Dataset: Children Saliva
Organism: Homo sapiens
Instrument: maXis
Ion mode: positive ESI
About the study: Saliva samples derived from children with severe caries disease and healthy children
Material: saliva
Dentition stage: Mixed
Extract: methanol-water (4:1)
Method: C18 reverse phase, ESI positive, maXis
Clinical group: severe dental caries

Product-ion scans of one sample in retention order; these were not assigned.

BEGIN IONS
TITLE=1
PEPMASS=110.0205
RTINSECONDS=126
77.9986 999
90.0104 811
99.0142 479
110.0206 801
END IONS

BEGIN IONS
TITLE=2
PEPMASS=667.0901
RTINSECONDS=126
349.9624 74
355.0648 59
446.7831 58
477.9755 57
481.7945 59
539.9954 169
558.0126 126
619.8976 52
622.0248 999
623.0129 128
END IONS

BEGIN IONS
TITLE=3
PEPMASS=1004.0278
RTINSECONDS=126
366.0197 216
633.2246 142
721.7044 149
834.5427 125
894.0222 160
921.9915 145
943.9839 999
944.9940 234
946.0218 127
946.9920 129
END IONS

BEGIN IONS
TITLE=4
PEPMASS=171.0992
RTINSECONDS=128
90.9031 204
112.9904 145
131.9499 126
131.9700 122
141.9838 149
148.0167 464
159.0549 149
159.0801 44
171.0994 999
END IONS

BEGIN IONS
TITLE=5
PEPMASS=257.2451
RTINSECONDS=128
196.1163 839
212.9087 731
251.0992 999
END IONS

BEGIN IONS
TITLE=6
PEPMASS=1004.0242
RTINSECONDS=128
82.9436 139
191.0381 149
227.1376 172
549.8131 149
832.6454 169
849.5894 95
943.9881 999
944.9876 244
945.0575 151
945.9865 178
END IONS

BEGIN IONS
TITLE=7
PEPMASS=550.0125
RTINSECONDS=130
115.9515 161
258.9673 213
457.1049 159
472.9282 190
525.9884 335
526.9902 999
527.4990 199
527.9778 175
538.9855 274
550.0123 241
END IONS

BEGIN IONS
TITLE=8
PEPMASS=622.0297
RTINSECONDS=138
207.9509 32
245.9378 30
267.9402 38
269.9848 39
289.9396 38
291.9353 28
393.9688 92
475.9847 34
540.0010 103
622.0259 999
END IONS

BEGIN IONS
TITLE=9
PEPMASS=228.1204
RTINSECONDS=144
151.0691 107
157.9966 163
159.9618 160
180.0190 151
181.9551 200
186.9273 375
186.9608 244
204.9663 218
228.1171 999
END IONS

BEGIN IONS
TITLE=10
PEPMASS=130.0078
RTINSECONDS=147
78.9957 999
86.0181 786
102.0518 879
116.9858 546
119.0172 768
END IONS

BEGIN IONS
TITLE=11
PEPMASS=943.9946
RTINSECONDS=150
228.1229 182
288.9910 166
484.1998 175
565.8688 145
599.9822 134
642.7536 152
741.8924 191
789.7535 115
909.9479 145
943.9934 999
END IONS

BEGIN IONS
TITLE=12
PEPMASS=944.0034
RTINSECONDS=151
288.0277 620
369.9872 500
417.9131 999
481.2712 649
539.9098 480
574.8711 999
594.3835 590
636.3845 340
663.0154 370
663.7166 490
END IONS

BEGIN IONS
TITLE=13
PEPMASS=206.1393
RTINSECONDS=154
76.0747 135
149.1943 36
160.9873 62
165.9366 83
188.1125 80
190.0501 170
206.1363 999
END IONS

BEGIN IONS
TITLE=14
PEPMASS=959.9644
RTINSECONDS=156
132.9863 163
251.1673 191
256.1208 130
279.1162 152
376.9839 145
591.0302 135
596.7009 141
832.9404 122
941.0022 117
959.9633 999
END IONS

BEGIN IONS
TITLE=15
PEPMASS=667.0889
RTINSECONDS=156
360.7647 57
413.9771 123
477.9775 146
539.9888 84
559.0045 74
588.8829 60
621.6595 79
622.0359 999
623.0331 112
623.1159 68
END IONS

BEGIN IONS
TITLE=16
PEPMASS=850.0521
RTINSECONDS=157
141.0597 152
166.0182 149
248.9456 124
297.9327 179
431.9476 138
577.8695 145
675.9734 135
676.0226 123
807.9988 999
850.0458 441
END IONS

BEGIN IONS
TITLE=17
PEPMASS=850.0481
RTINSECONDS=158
266.9326 102
370.9685 132
380.6596 102
419.9871 112
581.5831 98
675.9539 112
731.6755 109
766.7669 122
807.9929 999
809.0137 145
END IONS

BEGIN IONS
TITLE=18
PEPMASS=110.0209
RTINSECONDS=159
77.9990 532
87.0034 999
99.0101 367
110.0202 703
END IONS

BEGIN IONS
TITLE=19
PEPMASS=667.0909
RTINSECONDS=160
184.9655 82
266.9579 111
269.9413 124
309.9530 116
352.9406 107
415.9734 154
455.9881 112
540.0021 112
622.0312 999
624.0503 82
END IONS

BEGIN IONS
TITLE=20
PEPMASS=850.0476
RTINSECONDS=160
90.9761 119
139.0498 107
224.0932 101
440.9078 92
474.6625 107
590.0687 103
637.2853 90
675.9653 133
808.0053 999
809.0107 447
END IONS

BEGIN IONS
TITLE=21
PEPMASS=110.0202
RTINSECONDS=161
77.9997 415
87.0056 598
98.9314 45
99.0142 216
110.0191 999
END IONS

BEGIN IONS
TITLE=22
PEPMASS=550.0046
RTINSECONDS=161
113.9644 285
115.9592 600
199.9943 333
526.0077 384
526.4960 373
526.9962 999
527.4979 534
528.0078 249
538.5001 348
538.9944 384
END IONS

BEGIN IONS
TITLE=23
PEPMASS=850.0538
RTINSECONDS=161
143.0531 106
299.9261 86
477.8671 91
560.1951 107
596.7699 103
675.8753 121
675.9730 169
734.7303 95
807.9976 999
850.0511 480
END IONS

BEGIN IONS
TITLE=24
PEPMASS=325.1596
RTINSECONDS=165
208.1410 251
226.1027 238
234.9754 251
240.9988 248
241.1057 241
244.8693 261
257.0187 261
291.1954 218
309.2165 228
325.1625 999
END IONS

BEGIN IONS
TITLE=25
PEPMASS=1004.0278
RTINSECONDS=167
152.0683 189
249.1118 130
461.0938 206
557.6213 130
781.5284 128
906.4775 208
944.0036 999
944.9863 281
968.9651 109
1001.3825 139
END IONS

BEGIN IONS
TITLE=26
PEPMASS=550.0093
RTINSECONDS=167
115.9591 413
156.9841 280
166.0270 173
246.9255 194
367.0240 186
508.0728 161
526.9912 999
527.4973 166
528.5035 181
528.9907 186
END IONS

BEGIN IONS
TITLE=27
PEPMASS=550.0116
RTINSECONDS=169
115.9573 863
220.9514 371
229.9193 407
296.0384 452
339.9359 307
411.0645 330
505.0143 420
526.9975 999
527.5209 538
539.0098 348
END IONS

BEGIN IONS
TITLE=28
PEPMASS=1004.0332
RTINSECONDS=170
132.9861 141
182.0880 208
525.7750 204
659.7434 131
714.9467 127
865.1792 152
878.3786 235
943.9849 999
944.9988 293
945.9919 145
END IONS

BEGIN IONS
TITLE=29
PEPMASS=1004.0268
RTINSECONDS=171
237.1522 117
518.9749 142
620.9413 105
734.7470 115
824.9781 135
858.9876 127
860.1205 125
943.9930 999
944.0723 142
945.1179 111
END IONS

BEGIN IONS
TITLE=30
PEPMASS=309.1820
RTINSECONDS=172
120.0801 999
189.1143 245
190.1090 245
202.0118 235
231.2136 273
266.9877 194
269.2758 266
304.1869 218
307.1850 187
307.2246 256
END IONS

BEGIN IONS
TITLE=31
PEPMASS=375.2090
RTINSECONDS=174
163.0711 999
165.0902 744
177.0960 505
207.0994 696
267.1310 873
285.1434 383
311.1479 425
314.1559 381
343.1819 848
361.1934 574
END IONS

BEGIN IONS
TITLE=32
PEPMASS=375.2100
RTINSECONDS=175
163.0717 999
165.0871 589
177.0866 484
195.0983 585
207.0977 657
267.1347 715
283.1531 379
285.1432 322
314.1615 328
343.1832 879
END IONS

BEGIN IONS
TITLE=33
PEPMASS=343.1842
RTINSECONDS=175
157.0650 434
163.0694 872
165.0890 390
195.1025 780
207.0948 999
238.1097 508
259.0168 434
267.1379 635
282.1300 495
325.1701 390
END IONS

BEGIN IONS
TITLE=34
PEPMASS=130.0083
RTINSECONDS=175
119.0146 74
130.0091 999
END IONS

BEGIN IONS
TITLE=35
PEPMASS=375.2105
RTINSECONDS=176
163.0723 627
195.0971 245
207.0997 357
239.1231 246
267.1309 999
285.1412 258
311.1559 239
314.1584 296
343.1840 570
361.1951 449
END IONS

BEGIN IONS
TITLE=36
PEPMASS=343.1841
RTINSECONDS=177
138.1369 165
163.0715 999
165.0852 153
195.0939 156
206.0751 185
207.0961 543
237.1217 196
267.1259 628
284.1590 149
285.1333 157
END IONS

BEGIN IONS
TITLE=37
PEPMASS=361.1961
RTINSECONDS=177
141.0920 226
193.9297 212
195.0965 253
267.1309 999
282.0288 308
285.1359 239
286.1586 278
288.0793 212
299.1604 410
323.0895 267
END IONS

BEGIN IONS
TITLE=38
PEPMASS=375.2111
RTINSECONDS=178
163.0717 343
165.0861 221
177.0869 450
195.0970 238
207.0990 292
267.1312 999
283.1540 216
285.1425 305
343.1845 719
361.1910 343
END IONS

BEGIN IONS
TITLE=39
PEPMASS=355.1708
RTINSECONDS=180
161.0966 171
217.0823 176
250.1476 235
252.1979 183
293.1353 999
296.0381 138
325.1554 366
325.1823 197
327.1528 176
355.1660 605
END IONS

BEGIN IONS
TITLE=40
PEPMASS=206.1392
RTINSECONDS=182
124.0751 179
163.9419 136
171.1296 171
187.1432 211
188.1304 123
206.1357 999
END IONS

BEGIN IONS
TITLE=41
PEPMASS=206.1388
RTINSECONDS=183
125.9754 128
128.9643 175
141.8440 23
141.9847 41
160.0057 117
165.9154 233
206.1358 999
END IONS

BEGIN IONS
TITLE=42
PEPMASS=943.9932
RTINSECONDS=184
374.8447 92
461.8210 95
540.9263 103
669.0699 85
671.7696 88
700.6449 100
770.7047 101
794.7789 82
820.6369 98
943.9933 999
END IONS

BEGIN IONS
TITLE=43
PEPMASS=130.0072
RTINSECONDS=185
111.9673 380
126.9674 262
130.0072 999
END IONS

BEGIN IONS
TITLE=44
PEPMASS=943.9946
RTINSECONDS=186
446.7626 91
479.0458 99
561.7355 101
764.8107 107
769.7122 104
830.6622 104
846.9839 96
852.8958 217
862.9904 101
943.9907 999
END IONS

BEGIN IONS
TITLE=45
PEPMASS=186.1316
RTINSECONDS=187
109.0990 199
114.9731 197
127.0938 353
128.9476 129
144.9116 133
145.1026 249
163.1165 875
166.9554 154
168.0994 242
186.1281 999
END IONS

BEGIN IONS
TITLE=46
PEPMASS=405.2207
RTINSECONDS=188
163.0712 381
195.0995 259
207.0959 292
238.1096 285
267.1325 999
285.1402 290
311.1626 267
343.1839 511
361.2044 930
362.1964 270
END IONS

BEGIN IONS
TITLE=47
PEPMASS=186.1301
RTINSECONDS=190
89.0426 410
97.9661 340
98.9847 410
130.0811 161
163.1128 999
163.9521 380
164.1159 192
169.1188 345
180.0135 205
181.1228 279
END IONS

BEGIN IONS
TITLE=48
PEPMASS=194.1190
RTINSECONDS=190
99.0462 209
159.1130 40
168.9537 151
194.1170 999
END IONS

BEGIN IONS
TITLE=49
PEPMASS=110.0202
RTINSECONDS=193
99.0153 431
110.0218 999
END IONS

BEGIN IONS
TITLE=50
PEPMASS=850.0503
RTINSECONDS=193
249.0021 117
414.9207 124
459.9334 119
563.9702 133
675.9802 392
765.3309 196
808.0031 999
808.9758 161
810.0353 124
850.0459 323
END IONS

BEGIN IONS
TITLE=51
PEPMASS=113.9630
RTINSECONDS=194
113.9606 675
114.0888 999
114.4173 55
END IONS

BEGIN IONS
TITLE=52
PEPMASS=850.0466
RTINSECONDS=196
225.9330 120
249.8996 118
257.9398 110
339.9428 173
415.8804 113
544.9560 110
676.9585 112
808.0052 999
808.9975 255
809.0234 381
END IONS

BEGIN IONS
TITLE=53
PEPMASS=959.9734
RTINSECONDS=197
321.0207 373
351.0841 506
415.1350 649
451.9281 309
609.9056 470
794.8032 290
856.8292 267
957.9794 382
958.0496 299
959.9600 999
END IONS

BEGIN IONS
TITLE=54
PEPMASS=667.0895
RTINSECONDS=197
226.8965 124
290.9210 162
391.9847 132
457.8302 119
476.0069 163
477.9746 184
510.9978 141
541.0258 144
622.0308 999
623.0304 215
END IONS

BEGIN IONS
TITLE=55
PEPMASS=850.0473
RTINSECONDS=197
250.9073 124
324.9471 119
566.9573 121
655.9728 161
675.9693 142
676.0423 161
736.0522 124
808.0110 999
808.9982 275
850.0541 240
END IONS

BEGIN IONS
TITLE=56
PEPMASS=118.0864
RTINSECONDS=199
98.9559 202
118.0867 999
END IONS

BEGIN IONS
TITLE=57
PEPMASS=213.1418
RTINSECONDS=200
84.9611 126
91.0465 53
107.0891 77
130.0539 64
149.9385 67
167.0225 68
172.9211 64
197.1097 77
211.1293 58
213.1411 999
END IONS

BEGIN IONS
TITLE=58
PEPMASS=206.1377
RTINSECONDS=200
76.0742 239
77.0795 162
105.0577 42
136.9142 268
177.0014 242
188.1317 133
206.1341 999
END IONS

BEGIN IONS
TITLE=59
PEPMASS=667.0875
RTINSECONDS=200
320.0428 106
338.8376 116
340.0705 91
411.9949 110
413.9819 145
455.9929 113
539.9960 204
570.0322 108
622.0235 999
623.0289 155
END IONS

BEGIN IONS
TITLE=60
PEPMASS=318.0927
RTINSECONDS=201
139.8641 235
167.0176 304
174.0949 211
184.0423 172
184.8293 222
189.1003 240
216.0488 999
246.0589 997
258.0618 387
315.9002 255
END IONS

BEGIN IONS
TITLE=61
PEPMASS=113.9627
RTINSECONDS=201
113.5142 256
113.9659 377
114.0918 999
END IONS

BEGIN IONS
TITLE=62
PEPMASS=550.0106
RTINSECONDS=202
115.9629 237
142.9363 214
232.9155 264
327.1799 222
420.9797 237
431.9667 218
455.4754 283
474.8555 210
526.9931 999
530.2355 287
END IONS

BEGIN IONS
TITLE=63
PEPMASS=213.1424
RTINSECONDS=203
111.9227 92
132.9688 120
180.0989 57
195.1303 140
196.1307 99
197.1072 102
198.1083 63
213.1401 999
END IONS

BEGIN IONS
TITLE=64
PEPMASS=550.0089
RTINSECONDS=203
288.9966 253
333.0388 307
369.1876 227
425.9562 278
517.9815 369
527.0035 275
527.4893 270
528.4907 230
538.4933 999
539.0015 403
END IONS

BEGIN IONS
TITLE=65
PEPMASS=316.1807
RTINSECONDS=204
89.0574 309
101.0834 347
163.0701 999
177.0859 290
209.1146 675
221.0250 296
239.1241 722
240.1370 649
257.1341 261
314.0804 391
END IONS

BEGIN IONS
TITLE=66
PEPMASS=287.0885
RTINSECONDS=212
162.0910 41
167.0160 397
168.0180 40
184.0404 75
226.0529 295
244.0634 215
245.0616 45
246.0577 999
247.0606 151
264.0703 150
END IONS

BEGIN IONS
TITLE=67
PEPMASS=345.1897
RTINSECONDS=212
101.0713 194
163.0735 999
183.1021 217
207.0992 883
209.1183 356
230.0407 284
269.1369 842
297.9778 206
332.0224 301
343.2745 209
END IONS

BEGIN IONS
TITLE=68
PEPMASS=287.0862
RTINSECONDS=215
166.0306 92
167.0182 314
168.0206 94
184.0453 103
185.0482 119
226.0534 269
244.0622 283
246.0591 999
247.0708 116
264.0669 131
END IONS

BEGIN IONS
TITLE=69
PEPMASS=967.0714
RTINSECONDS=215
563.9606 23
677.9789 52
679.0594 24
789.9886 104
808.0300 20
922.0089 999
923.0217 191
END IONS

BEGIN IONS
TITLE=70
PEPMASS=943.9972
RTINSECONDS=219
226.1020 116
451.5398 81
528.9813 92
536.0178 82
552.9744 80
774.9491 106
781.2273 97
802.1580 98
905.9153 75
943.9882 999
END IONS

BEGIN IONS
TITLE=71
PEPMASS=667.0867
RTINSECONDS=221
225.9317 94
351.9681 103
457.9236 89
475.9972 148
477.9988 80
482.8791 84
540.0101 147
549.9713 79
568.9728 82
622.0317 999
END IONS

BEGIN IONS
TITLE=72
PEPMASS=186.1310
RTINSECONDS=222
93.0353 184
99.0596 124
127.0933 176
144.9634 161
145.1011 194
145.9299 155
151.0707 138
159.9522 146
163.1155 999
181.1231 168
END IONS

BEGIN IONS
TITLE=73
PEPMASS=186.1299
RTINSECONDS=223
114.9671 142
117.9732 108
127.0917 205
145.1028 544
146.1164 173
163.1162 831
163.9383 182
164.1244 112
167.1406 144
186.1290 999
END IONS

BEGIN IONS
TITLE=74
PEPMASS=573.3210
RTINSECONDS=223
177.0857 744
195.1006 360
207.0978 999
239.1294 197
283.1488 991
284.1477 186
315.1799 913
316.1833 154
316.8543 131
541.2995 164
END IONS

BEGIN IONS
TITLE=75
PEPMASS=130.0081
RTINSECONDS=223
88.9800 197
113.0606 185
127.0334 195
130.0085 999
END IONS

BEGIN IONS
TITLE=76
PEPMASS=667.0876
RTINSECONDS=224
227.9243 80
229.9192 105
267.9397 81
351.9495 79
413.9768 101
558.0153 184
622.0294 999
622.0969 93
623.0438 194
624.0402 125
END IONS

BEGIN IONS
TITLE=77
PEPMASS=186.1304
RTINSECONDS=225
93.0375 163
99.0650 227
114.0817 138
127.0952 388
145.1043 903
163.0889 216
163.1148 999
163.9404 437
181.9417 147
186.1268 823
END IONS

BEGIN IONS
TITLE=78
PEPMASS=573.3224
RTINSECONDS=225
165.0845 198
177.0872 714
195.1082 260
207.0977 270
208.1015 283
283.1507 899
284.1598 210
315.1823 999
327.1011 198
541.3085 219
END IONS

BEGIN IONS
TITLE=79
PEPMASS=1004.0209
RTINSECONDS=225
226.1072 172
533.7496 194
659.1900 143
684.9214 176
829.1526 190
943.9952 999
945.0092 426
945.1694 152
946.0107 170
957.9886 163
END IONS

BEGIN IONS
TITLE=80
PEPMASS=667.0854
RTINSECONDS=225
244.9341 138
393.9848 112
395.0462 160
494.0092 124
495.1457 149
540.0017 200
622.0252 999
623.0342 197
624.0474 154
659.8821 141
END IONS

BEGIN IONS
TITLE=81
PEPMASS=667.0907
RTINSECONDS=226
189.9553 134
228.9219 112
267.9388 143
299.2018 138
468.7344 123
507.9475 146
540.0115 183
622.0210 999
623.0286 195
624.0255 150
END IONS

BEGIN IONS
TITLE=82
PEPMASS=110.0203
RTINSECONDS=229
88.0944 120
96.0086 245
98.9650 289
99.0110 397
110.0209 999
END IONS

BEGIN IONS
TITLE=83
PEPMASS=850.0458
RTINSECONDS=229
212.9303 237
226.1106 265
227.9181 234
328.9606 219
451.9488 195
675.9758 268
807.9916 999
808.9918 445
809.2693 255
850.0371 286
END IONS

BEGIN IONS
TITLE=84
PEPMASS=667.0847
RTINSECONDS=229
121.0382 121
269.9337 97
274.9288 133
332.9485 105
417.8543 108
540.0082 148
622.0277 999
623.0317 160
624.0385 143
627.0983 87
END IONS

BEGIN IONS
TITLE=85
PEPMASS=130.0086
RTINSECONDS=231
88.9815 126
109.9593 130
111.0859 144
130.0076 999
END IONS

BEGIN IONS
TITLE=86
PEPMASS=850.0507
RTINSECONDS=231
226.8447 89
252.0190 101
263.9627 91
267.0117 87
592.0306 109
707.6017 112
718.0745 86
778.7315 95
807.9971 999
850.0524 367
END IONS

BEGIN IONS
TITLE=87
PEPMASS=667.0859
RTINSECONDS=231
227.9235 206
270.9677 121
496.0937 112
506.8932 142
511.9031 141
526.5276 117
555.1126 165
595.9601 106
622.0294 999
623.0314 151
END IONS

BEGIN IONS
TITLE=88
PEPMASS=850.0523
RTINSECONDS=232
175.9902 143
319.9452 104
393.8843 153
459.0899 100
617.2315 107
655.9877 140
772.0754 109
792.9374 103
808.0025 999
808.9857 147
END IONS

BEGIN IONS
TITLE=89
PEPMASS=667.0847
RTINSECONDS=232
247.9407 168
269.9399 140
311.9571 230
411.9811 131
550.7029 165
584.0670 140
622.0294 999
623.0414 151
625.9774 135
665.0887 165
END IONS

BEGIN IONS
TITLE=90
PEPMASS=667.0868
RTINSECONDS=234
247.9256 278
283.1473 247
352.9503 342
401.3839 263
455.9861 281
481.1216 302
543.9736 330
622.0302 999
623.0362 321
658.5764 260
END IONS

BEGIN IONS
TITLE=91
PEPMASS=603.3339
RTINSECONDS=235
177.0870 411
195.1018 591
207.0990 999
285.1626 405
315.1794 620
326.8873 319
415.2324 360
509.2725 349
539.2772 310
571.3041 381
END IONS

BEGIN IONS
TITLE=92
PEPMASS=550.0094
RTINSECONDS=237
115.9578 330
156.9506 344
166.9377 272
299.2689 301
308.1418 247
331.9149 319
366.1665 337
402.2560 362
465.9669 365
526.9942 999
END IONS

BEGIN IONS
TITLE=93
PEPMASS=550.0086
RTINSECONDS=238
115.9562 764
359.1546 453
480.8176 320
487.9802 396
517.9744 320
525.9886 340
526.5032 421
526.9941 999
530.8231 388
538.5002 955
END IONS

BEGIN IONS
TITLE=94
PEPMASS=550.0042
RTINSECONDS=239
228.9049 210
246.0354 369
247.0074 284
299.9284 210
491.2062 225
513.8884 243
517.9838 243
526.9965 402
527.5021 999
538.9828 247
END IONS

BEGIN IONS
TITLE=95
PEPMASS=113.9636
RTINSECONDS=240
102.0095 281
113.9659 999
END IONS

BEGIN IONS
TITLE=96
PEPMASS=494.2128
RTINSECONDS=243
120.0808 224
207.0972 69
236.1581 86
242.0190 76
265.8865 68
308.9670 68
315.9053 69
387.0159 134
453.1847 72
494.2132 999
END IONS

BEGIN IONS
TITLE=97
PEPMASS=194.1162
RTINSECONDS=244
135.0478 210
169.9488 133
172.0576 233
178.0630 197
190.9896 192
194.1156 999
END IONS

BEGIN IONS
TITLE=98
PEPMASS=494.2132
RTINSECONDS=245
120.0826 325
235.1254 113
243.9381 95
263.1656 120
293.9742 96
317.1311 112
330.0758 93
356.9755 150
433.2193 90
494.2153 999
END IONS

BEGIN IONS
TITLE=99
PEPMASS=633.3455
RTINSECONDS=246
163.0725 245
177.0782 238
178.0846 310
207.1022 999
225.1101 276
283.1482 900
301.1581 415
315.1651 612
538.2626 233
601.3231 259
END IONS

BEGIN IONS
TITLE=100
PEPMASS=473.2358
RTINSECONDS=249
111.0580 138
177.0880 177
277.1736 140
286.1230 179
287.0307 175
346.6618 179
381.1806 245
393.2253 160
403.0443 140
473.2331 999
END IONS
